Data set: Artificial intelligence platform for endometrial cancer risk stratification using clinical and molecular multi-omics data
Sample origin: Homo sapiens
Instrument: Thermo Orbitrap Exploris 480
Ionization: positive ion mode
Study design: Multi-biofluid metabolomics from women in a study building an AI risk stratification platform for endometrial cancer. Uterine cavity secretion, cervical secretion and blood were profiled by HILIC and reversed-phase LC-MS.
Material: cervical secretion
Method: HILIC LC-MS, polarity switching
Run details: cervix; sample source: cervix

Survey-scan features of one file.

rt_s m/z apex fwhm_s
29 422.378 6.7e6 3
29 327.078 6.4e6 3
29 383.140 5.8e6 3
29 407.385 9.6e7 3
29 637.305 2.1e7 3
29 379.354 2.0e7 3
29 680.480 1.4e7 3
29 393.370 1.3e7 3
29 536.428 1.1e7 3
29 463.448 1.1e7 3
29 473.317 1.1e7 3
29 685.435 1.0e7 5
29 386.308 1.0e7 3
29 701.409 9.8e6 3
29 398.363 7.4e6 3
29 653.441 6.6e6 3
29 402.373 6.2e6 3
29 442.354 6.2e6 3
29 586.438 6.2e6 3
29 391.284 4.6e6 3
30 336.312 2.2e8 3
30 326.342 9.6e7 3
30 538.444 3.5e7 3
30 340.357 3.4e7 3
30 365.338 1.7e7 3
30 149.023 1.6e7 3
30 499.333 1.4e7 3
30 358.277 8.3e6 3
30 531.274 7.8e6 3
30 430.378 7.5e6 3
30 423.380 6.2e6 3
30 323.292 6.1e6 3
30 354.373 5.8e6 3
30 480.365 5.2e6 3
30 491.443 4.7e6 3
31 298.310 6.5e7 3
31 312.326 4.6e7 3
31 351.323 4.4e7 3
31 433.177 4.3e7 3
31 260.238 1.4e7 3
